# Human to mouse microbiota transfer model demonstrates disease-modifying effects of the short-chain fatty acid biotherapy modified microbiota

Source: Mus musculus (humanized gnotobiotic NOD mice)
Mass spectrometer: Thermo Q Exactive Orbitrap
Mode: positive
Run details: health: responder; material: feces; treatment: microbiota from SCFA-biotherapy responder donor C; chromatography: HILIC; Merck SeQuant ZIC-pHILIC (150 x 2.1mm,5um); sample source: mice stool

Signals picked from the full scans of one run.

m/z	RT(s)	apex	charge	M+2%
247.1083	461	1.2e6	-	-
214.0908	461	1.2e6	-	-
417.2029	461	1.1e6	-	-
223.1698	462	5.2e6	-	-
222.0768	462	5.0e6	-	-
334.1645	462	4.3e6	-	-
271.1907	462	4.1e6	-	-
292.1176	462	3.6e6	-	-
301.1035	462	3.5e6	-	-
226.1191	462	3.4e6	-	-
284.1260	462	3.4e6	-	-
228.0696	462	3.3e6	-	-
186.1132	462	3.0e6	-	-
269.0661	462	2.9e6	-	-
233.1500	462	2.5e6	-	-
200.1286	462	2.5e6	-	-
379.1505	462	2.2e6	-	-
228.1601	462	2.1e6	-	-
269.1745	462	1.9e6	-	-
423.1782	462	1.9e6	-	-
324.1080	462	1.9e6	-	-
272.1258	462	1.2e6	-	-
216.1236	463	5.1e6	-	-
278.1014	463	2.9e6	-	-
415.1298	463	2.4e6	-	-
260.2589	463	2.2e6	-	-
216.1026	463	2.2e6	-	-
133.1016	463	1.9e6	-	-
467.2879	463	1.1e6	-	-
189.0695	463	1.0e6	-	-
296.1127	464	5.7e6	-	-
658.1985	464	4.2e6	1	-
195.1135	464	3.0e6	-	-
295.0794	464	2.5e6	-	-
408.3112	464	2.2e6	-	-
263.1031	464	1.8e6	-	-
162.0765	464	1.2e6	-	-
230.1585	464	1.0e6	-	-
385.2130	465	2.4e6	-	-
628.1872	465	1.7e6	-	-
358.1496	465	1.7e6	-	-
215.0556	465	1.6e6	-	-
364.2235	466	2.9e6	-	-
232.1548	466	2.6e6	-	-
264.1089	466	1.9e6	-	-
245.1223	466	1.3e6	-	-
195.0659	466	1.2e6	-	-
98.0602	466	1.2e6	-	-
412.1618	466	1.1e6	-	-
231.1340	467	4.4e6	-	-
230.1392	467	3.2e6	-	-
368.1470	467	2.5e6	-	-
355.1503	467	1.7e6	-	-
213.1074	468	3.6e6	-	-
225.1067	468	3.3e6	-	-
257.1500	468	2.7e6	-	-
277.1289	468	2.2e6	-	-
224.1126	468	2.0e6	-	-
181.0977	468	1.9e6	-	-
281.0923	468	1.8e6	-	-
175.1527	468	1.1e6	-	-
397.1628	468	1.0e6	-	-
162.0554	468	1.0e6	-	-
365.1455	468	4.8e6	-	-
255.1342	468	3.9e6	-	-
152.0709	468	3.1e6	-	-
332.1706	468	2.4e6	-	-
345.1117	468	2.0e6	-	-
208.0610	468	1.5e6	-	-
125.0712	468	1.4e6	-	-
121.0650	468	1.3e6	-	-
201.0765	468	1.2e6	-	-
192.1389	468	1.1e6	-	-
166.0866	469	4.8e6	-	-
316.1906	469	3.3e6	-	-
260.0921	469	3.2e6	-	-
178.0868	469	1.6e6	-	-
195.0769	469	1.3e6	-	-
311.1606	470	5.7e6	-	-
252.0866	470	5.2e6	-	-
298.1276	470	4.3e6	-	-
290.1023	470	3.5e6	-	-
163.0870	470	1.4e6	-	-
598.1780	470	1.1e6	-	-
184.0974	471	4.9e6	-	-
493.1414	471	4.8e6	1	-
288.1443	471	4.2e6	-	-
294.1327	471	4.1e6	-	-
414.1398	471	2.0e6	-	-
244.2640	471	1.7e6	-	-
282.1462	471	1.6e6	-	-
432.1507	471	1.5e6	-	-
141.0855	471	1.4e6	-	-
421.2081	471	1.4e6	-	-
257.1335	471	1.2e6	-	-
193.1085	471	1.2e6	-	-
243.1177	471	1.1e6	-	-
232.1079	471	1.1e6	-	-
248.1497	472	2.9e6	-	-
221.0911	472	2.8e6	-	-
